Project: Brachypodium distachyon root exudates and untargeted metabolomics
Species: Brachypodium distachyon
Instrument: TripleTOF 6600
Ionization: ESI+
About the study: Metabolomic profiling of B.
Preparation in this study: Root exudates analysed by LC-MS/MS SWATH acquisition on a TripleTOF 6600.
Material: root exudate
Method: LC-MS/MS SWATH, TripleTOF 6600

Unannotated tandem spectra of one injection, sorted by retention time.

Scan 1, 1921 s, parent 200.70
strong (>30%): 57.934 100.074 119.916 120.922 135.946 137.942 163.951 197.065 198.057
medium (5-30%): 59.929 70.063 79.020 100.989 101.077 105.900 121.910 122.918 165.947

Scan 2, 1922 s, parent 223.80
strong (>30%): 103.005 146.994
medium (5-30%): 79.020 87.982 100.989 104.006 105.003 147.995 148.990 196.060
weak (<5%): 62.018 100.074 101.994 128.944 130.961 134.952 142.988 174.003

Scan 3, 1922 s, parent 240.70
strong (>30%): 58.065 123.115 163.984 218.029
medium (5-30%): 81.069 84.080 84.959 140.140 148.960 162.971 164.986 165.983 174.004 196.061
weak (<5%): 79.019 79.053 149.962 150.957

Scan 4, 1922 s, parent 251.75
strong (>30%): 119.916 134.944 170.915 172.911 174.004 196.060 218.030 234.007
medium (5-30%): 100.074 120.923 121.910 153.891 155.890 157.887 168.914 174.906 219.029 220.027

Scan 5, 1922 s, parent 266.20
strong (>30%): 79.020 133.946 134.939 136.935 136.952 196.061 251.978
medium (5-30%): 100.073 102.912 104.928 117.020 118.923 138.949 180.978 182.940 218.031 249.975 253.974

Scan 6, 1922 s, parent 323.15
strong (>30%): 196.062 218.030 234.008 251.980 253.975
medium (5-30%): 100.075 114.090 134.940 152.942 162.971 163.985 170.914 172.911 179.960 197.065 219.031 249.979 252.981

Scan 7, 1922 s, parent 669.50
strong (>30%): 196.062 413.085
medium (5-30%): 197.065 218.038 234.014 251.980 391.114 402.098 410.086 414.086 415.081 429.062 445.032 447.032 449.029 481.393 608.137 624.116

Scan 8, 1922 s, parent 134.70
strong (>30%): 50.972 58.988 62.989 74.977 82.991
medium (5-30%): 57.934 64.985 72.937 73.973 75.979 78.012 81.989 84.958 85.961 86.956 101.997 102.969 104.966

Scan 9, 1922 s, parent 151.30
strong (>30%): 57.934 59.930 62.989 72.936
medium (5-30%): 61.010 61.927 62.017 71.927 74.937 78.011 102.927 118.908 119.914 120.923 122.916 135.946 137.942 139.938

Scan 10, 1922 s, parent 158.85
strong (>30%): 57.934 63.997 79.020
medium (5-30%): 56.965 58.064 59.929 61.009 62.017 62.990 102.914 119.917 120.924 135.945
weak (<5%): 78.012 81.016 100.073 121.910 137.941

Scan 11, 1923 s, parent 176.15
strong (>30%): 101.002
medium (5-30%): 56.941 57.933 58.986 59.929 70.062 79.020 101.919 101.999 102.927 120.921 122.919 132.939 134.953 135.945
weak (<5%): 55.933 119.917 121.910

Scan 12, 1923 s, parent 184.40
strong (>30%): 174.004
medium (5-30%): 56.048 57.934 79.020 84.958 100.988 102.912 102.968 103.939 104.908 104.928 108.027 119.000 130.949 135.947 175.006 179.000 181.950

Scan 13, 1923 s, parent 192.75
strong (>30%): 100.075 114.090
medium (5-30%): 56.049 56.964 61.010 70.064 72.936 79.020 87.067 100.913 108.009 118.924 119.917 152.034 174.003 175.003 176.000 189.981

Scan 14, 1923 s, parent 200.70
strong (>30%): 57.934 119.915 120.923 135.946 137.942 163.953 197.062
medium (5-30%): 59.929 72.935 79.020 100.074 100.988 101.079 105.900 121.911 122.919 165.947 198.058

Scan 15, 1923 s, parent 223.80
strong (>30%): 103.005 146.994
medium (5-30%): 62.018 79.020 87.982 100.990 104.007 105.003 142.987 147.994 148.992 196.059
weak (<5%): 68.983 100.075 101.994 128.945 130.958 134.953

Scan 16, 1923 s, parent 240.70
strong (>30%): 58.065 148.960 163.983 218.031
medium (5-30%): 79.053 81.069 84.080 84.959 123.115 140.141 162.971 165.983 174.005 196.059
weak (<5%): 95.084 150.957 164.983 174.948

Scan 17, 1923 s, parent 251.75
strong (>30%): 119.915 170.914 172.911 174.005 196.061 218.029 234.007
medium (5-30%): 100.075 120.922 121.910 134.940 134.953 155.890 157.886 168.913 174.907 219.031 220.028

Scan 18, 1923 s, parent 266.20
strong (>30%): 79.020 117.020 133.945 134.939 136.936 136.953 196.061 251.979
medium (5-30%): 100.074 101.949 104.928 118.923 135.946 138.949 180.981 182.940 218.029 253.975

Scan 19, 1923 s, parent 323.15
strong (>30%): 196.061 218.030 234.007 251.979 253.975
medium (5-30%): 100.074 134.937 152.942 162.971 163.984 170.914 172.910 179.961 197.063 219.031 249.969 252.982 255.975

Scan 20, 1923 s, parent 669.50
strong (>30%): 196.061 234.014 413.084
medium (5-30%): 197.064 218.038 251.980 253.975 391.113 402.099 410.086 414.087 415.081 429.061 447.031 449.028 481.391 608.138 624.113

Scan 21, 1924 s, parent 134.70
strong (>30%): 50.972 58.988 62.990 74.976 82.991
medium (5-30%): 57.934 61.009 62.018 72.937 73.974 75.980 78.012 81.989 84.958 85.962 86.955 101.998 102.968

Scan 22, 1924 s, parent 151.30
strong (>30%): 57.934 59.929 62.989 72.936
medium (5-30%): 55.934 61.010 61.927 71.927 74.936 78.012 118.907 119.917 120.923 122.918 130.950 135.947 137.942 139.938

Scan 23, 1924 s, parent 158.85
strong (>30%): 57.935 63.997 79.020 119.918
medium (5-30%): 56.964 58.065 59.929 61.009 62.019 62.989 100.074 120.923 121.908 135.944 137.942
weak (<5%): 76.932 105.900 122.919

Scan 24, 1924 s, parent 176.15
strong (>30%): 101.002
medium (5-30%): 57.934 58.987 59.930 70.064 79.021 101.997 120.922 134.953 135.944
weak (<5%): 55.934 61.012 72.935 101.920 102.929 119.912 121.912 132.935

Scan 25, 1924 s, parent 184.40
strong (>30%): 174.004
medium (5-30%): 56.049 57.934 63.998 79.020 84.957 100.990 102.913 102.969 104.907 104.928 108.027 118.999 130.950 135.946 175.005 179.001 181.951

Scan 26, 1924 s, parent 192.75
strong (>30%): 100.075 114.090 189.982
medium (5-30%): 56.049 56.964 61.010 70.064 72.936 79.020 100.913 108.009 118.921 119.917 146.941 152.035 174.004 175.006 176.001

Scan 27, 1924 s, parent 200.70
strong (>30%): 57.934 119.915 120.924 135.947 137.943 163.952 197.062
medium (5-30%): 56.049 59.929 79.020 100.074 100.989 101.078 105.899 121.911 122.919 165.947 198.057

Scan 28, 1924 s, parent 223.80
strong (>30%): 103.005 146.994
medium (5-30%): 79.020 87.982 100.989 104.007 105.001 130.958 147.994 148.992 196.063
weak (<5%): 62.017 100.073 101.995 128.945 134.954 142.988 174.948

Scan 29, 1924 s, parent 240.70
strong (>30%): 58.065 81.069 123.115 163.984 218.031
medium (5-30%): 79.053 84.079 84.958 95.085 140.141 148.960 150.959 162.971 165.981 174.004 196.062
weak (<5%): 85.971 164.983

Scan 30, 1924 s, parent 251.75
strong (>30%): 119.915 170.915 172.911 174.005 196.061 218.030 234.007
medium (5-30%): 100.074 120.922 121.910 134.941 134.952 153.890 155.891 168.915 174.907 219.032 220.027

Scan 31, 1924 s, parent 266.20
strong (>30%): 79.020 118.923 133.946 134.939 136.936 136.952 196.062 251.979
medium (5-30%): 101.948 102.913 104.929 117.020 138.950 180.980 182.940 218.029 249.977 253.976

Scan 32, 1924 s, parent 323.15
strong (>30%): 196.061 218.030 234.007 251.980 253.975
medium (5-30%): 79.021 152.943 162.971 163.983 170.915 172.912 179.961 207.102 249.979 251.093 269.138 270.139 299.015

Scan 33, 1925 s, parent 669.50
strong (>30%): 196.062 413.086
medium (5-30%): 197.064 218.038 234.014 251.980 269.138 331.126 387.187 391.115 402.098 409.167 414.087 415.081 429.062 445.031 447.032 449.029

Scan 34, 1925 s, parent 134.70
strong (>30%): 50.972 58.988 62.990 74.978 82.990
medium (5-30%): 57.934 72.937 73.974 75.979 78.012 81.989 84.959 85.961 86.956 101.997 102.969 102.996 103.996

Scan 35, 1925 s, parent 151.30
strong (>30%): 57.935 59.930 62.989
medium (5-30%): 61.010 61.927 72.937 74.936 78.011 84.043 118.909 119.916 120.922 121.914 122.918 124.914 135.944 137.940 139.939

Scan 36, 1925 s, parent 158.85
strong (>30%): 63.997 79.021
medium (5-30%): 56.964 57.934 58.065 59.929 61.010 62.018 62.989 119.917 120.924 135.946
weak (<5%): 76.932 78.012 81.016 100.073 121.911 137.941

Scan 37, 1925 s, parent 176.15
strong (>30%): 101.002
medium (5-30%): 57.934 58.987 59.928 70.064 79.020 101.921 101.997 119.916 120.923 132.937 134.954 135.947
weak (<5%): 55.933 56.941 72.935 102.927 102.999

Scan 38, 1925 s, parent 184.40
strong (>30%): 174.005
medium (5-30%): 56.050 57.934 79.020 84.957 91.053 101.994 102.914 102.968 103.939 104.908 104.928 108.029 119.000 130.951 135.946 175.005 181.952

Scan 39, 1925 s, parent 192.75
strong (>30%): 100.075 189.981
medium (5-30%): 56.050 61.010 70.064 72.936 79.021 87.066 100.912 108.010 114.090 118.923 119.917 152.036 174.004 175.006 176.001
weak (<5%): 57.057

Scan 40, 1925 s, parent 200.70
strong (>30%): 57.934 100.076 119.915 120.923 135.946 137.942 163.952 197.065
medium (5-30%): 59.930 70.064 72.936 79.018 101.077 105.900 121.911 122.918 165.945 198.058

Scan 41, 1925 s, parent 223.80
strong (>30%): 103.005 146.994
medium (5-30%): 62.018 79.020 87.982 100.990 104.005 105.001 130.959 142.989 147.996 148.991 196.060
weak (<5%): 101.995 128.944 135.947 174.006 174.948

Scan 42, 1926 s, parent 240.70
strong (>30%): 58.065 81.070 123.115
medium (5-30%): 79.053 84.080 84.959 95.086 140.141 148.961 162.972 163.984 174.004 196.061 218.029
weak (<5%): 59.067 67.054 79.021 165.981

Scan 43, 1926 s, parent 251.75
strong (>30%): 119.916 134.944 155.892 170.915 172.911 174.005 196.062 218.030 234.009
medium (5-30%): 100.075 120.924 121.911 153.891 157.888 168.914 174.908 219.031 220.028

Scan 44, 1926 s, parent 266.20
strong (>30%): 79.020 134.939 136.936 136.952 196.062
medium (5-30%): 100.074 101.949 104.928 117.020 118.923 133.947 135.947 138.949 180.981 182.941 195.944 249.978 251.979

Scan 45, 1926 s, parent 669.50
strong (>30%): 196.062 331.126 409.168
medium (5-30%): 175.013 218.039 234.014 251.980 269.139 313.127 387.187 391.116 410.169 413.085 425.141 429.062 447.032 604.210 651.394

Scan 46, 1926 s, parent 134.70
strong (>30%): 50.972 58.988 62.990 74.977 82.991
medium (5-30%): 57.934 61.010 62.018 72.937 73.974 75.979 78.012 81.989 84.957 85.960 86.956 101.997 102.967

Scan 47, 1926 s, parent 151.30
strong (>30%): 57.934 59.929 62.990 72.937
medium (5-30%): 55.934 61.010 61.927 62.017 74.936 78.012 119.914 120.923 121.911 122.918 124.918 135.944 137.941 139.939

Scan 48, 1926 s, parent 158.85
strong (>30%): 63.997 79.021
medium (5-30%): 56.964 57.934 58.065 59.929 61.010 62.019 62.989 100.075 119.915 120.923 135.946
weak (<5%): 70.065 78.012 81.017 102.913 137.940

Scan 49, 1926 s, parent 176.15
strong (>30%): 101.001
medium (5-30%): 57.934 58.987 59.928 70.065 79.020 101.920 101.999 120.926 134.953 135.948
weak (<5%): 55.933 56.941 97.992 102.929 117.019 119.915 122.920

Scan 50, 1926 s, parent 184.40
strong (>30%): 174.004
medium (5-30%): 56.048 57.934 79.020 84.958 100.989 102.912 102.968 103.939 104.928 108.027 118.999 120.924 130.951 135.946 175.006 175.999 181.950

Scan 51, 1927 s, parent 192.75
strong (>30%): 100.075 189.981
medium (5-30%): 56.049 56.964 61.010 70.064 72.936 79.021 87.067 100.912 108.010 114.090 118.923 119.917 152.036 174.004 175.006 176.002

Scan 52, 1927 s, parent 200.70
strong (>30%): 57.934 100.075 119.915 120.922 135.946 137.940 163.952 197.064
medium (5-30%): 59.930 70.062 79.021 100.989 101.078 105.900 121.910 122.919 165.947 198.056

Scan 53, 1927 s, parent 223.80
strong (>30%): 103.005 146.994
medium (5-30%): 79.020 87.982 100.990 104.005 105.002 128.945 130.960 142.989 147.996 148.990 196.060
weak (<5%): 62.018 118.999 119.049 174.004 174.948

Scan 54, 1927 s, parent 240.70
strong (>30%): 58.065 218.029
medium (5-30%): 79.020 81.069 84.080 84.958 123.116 140.142 148.961 162.971 163.983 174.003 196.061
weak (<5%): 79.053 85.971 95.084 150.957 164.984

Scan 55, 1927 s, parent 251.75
strong (>30%): 119.915 134.946 170.914 172.910 174.005 196.061 218.030 234.006
medium (5-30%): 100.074 120.923 121.911 153.891 155.891 157.888 168.913 174.907 219.029 220.026

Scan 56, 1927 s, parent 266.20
strong (>30%): 79.020 118.923 133.946 134.939 136.937 136.952 196.061 251.978
medium (5-30%): 100.074 102.913 104.928 117.020 138.949 180.981 182.940 218.030 249.975 253.975

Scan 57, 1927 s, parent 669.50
strong (>30%): 196.062 234.014 331.126 409.168 413.085
medium (5-30%): 175.013 218.039 251.980 269.138 313.127 387.186 415.081 425.141 429.062 447.032 449.029 604.210 651.396

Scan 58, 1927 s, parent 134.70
strong (>30%): 50.972 58.988 62.989 74.978 82.991
medium (5-30%): 57.935 61.009 72.937 73.974 75.980 78.013 81.989 84.958 85.961 86.956 101.996 102.968 104.965

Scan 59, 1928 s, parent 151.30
strong (>30%): 57.934 59.930 62.990 72.937
medium (5-30%): 55.934 61.009 61.928 74.936 116.906 118.907 119.915 120.923 122.918 123.909 124.916 135.949 137.941 139.940

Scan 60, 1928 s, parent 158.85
strong (>30%): 63.997 79.021
medium (5-30%): 56.964 57.934 58.064 59.930 61.009 62.017 62.990 78.013 100.073 119.916 120.923 135.946
weak (<5%): 61.926 81.015 102.913 121.912

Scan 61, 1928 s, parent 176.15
strong (>30%): 101.002
medium (5-30%): 57.934 58.987 59.928 70.064 79.020 101.995 120.923 134.954 135.947
weak (<5%): 55.934 56.942 61.010 72.936 101.920 102.925 119.915 121.910

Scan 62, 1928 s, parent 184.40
strong (>30%): 174.005
medium (5-30%): 57.934 62.989 79.021 84.958 100.990 102.912 102.969 103.939 104.908 104.928 108.030 119.000 130.952 135.947 137.945 175.005 181.952

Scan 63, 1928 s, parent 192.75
strong (>30%): 100.075 189.981
medium (5-30%): 56.050 56.965 61.011 70.065 72.936 79.020 86.060 87.066 100.913 114.090 118.924 119.917 152.035 174.005 175.004 176.003

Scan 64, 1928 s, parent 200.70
strong (>30%): 57.935 100.075 119.916 120.924 135.947 137.942 163.953
medium (5-30%): 59.930 70.064 79.021 100.989 101.077 105.901 121.912 122.918 165.946 197.065 198.057

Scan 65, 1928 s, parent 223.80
strong (>30%): 103.005 146.994
medium (5-30%): 79.020 87.981 100.989 104.005 105.002 128.945 130.959 142.987 147.995 148.991 174.007 196.060
weak (<5%): 62.018 100.074 101.995 174.947

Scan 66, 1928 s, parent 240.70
strong (>30%): 58.065 81.069 123.115 218.030
medium (5-30%): 79.053 84.080 84.959 140.141 148.962 162.971 163.984 174.005 196.062
weak (<5%): 67.054 79.021 85.972 95.085 165.982

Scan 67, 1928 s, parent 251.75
strong (>30%): 119.916 134.944 170.915 172.911 174.005 196.062 218.031 234.008
medium (5-30%): 100.074 120.924 121.911 136.935 153.891 155.891 157.888 168.915 219.032 220.027

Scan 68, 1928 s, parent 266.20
strong (>30%): 79.021 133.947 134.940 136.936 136.952 196.062 251.980
medium (5-30%): 100.074 102.914 104.929 117.020 118.924 135.947 138.949 180.981 182.941 218.029 249.976

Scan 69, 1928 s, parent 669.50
strong (>30%): 196.062 331.126 413.086
medium (5-30%): 218.039 234.015 251.980 269.139 313.128 387.188 391.115 409.169 414.087 425.142 429.062 447.033 449.030 604.210 651.398

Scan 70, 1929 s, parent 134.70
strong (>30%): 50.972 58.988 62.990 74.977 82.991
medium (5-30%): 57.935 61.010 64.986 72.937 73.974 75.980 78.013 81.990 84.959 85.961 86.958 101.998 102.969

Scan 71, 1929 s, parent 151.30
strong (>30%): 57.934 59.930 62.989 72.936
medium (5-30%): 55.934 61.009 61.927 71.928 74.936 78.012 87.906 102.928 119.915 120.922 122.918 135.945 137.941 139.939

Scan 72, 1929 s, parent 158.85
strong (>30%): 63.998 79.021
medium (5-30%): 56.965 57.934 58.065 59.930 61.011 62.017 62.989 100.073 119.917 120.925 135.947
weak (<5%): 76.932 81.015 102.913 105.902 137.941

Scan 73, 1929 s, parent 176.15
strong (>30%): 101.002
medium (5-30%): 56.942 57.934 58.988 70.064 79.020 101.997 102.926 119.916 120.923 121.911 134.954 135.947
weak (<5%): 59.930 101.918 102.914 117.020 132.939

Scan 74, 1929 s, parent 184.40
strong (>30%): 174.005
medium (5-30%): 57.934 79.020 84.959 91.052 100.989 102.912 102.968 103.941 104.909 104.929 108.027 118.999 130.951 135.946 175.007 176.004 181.954
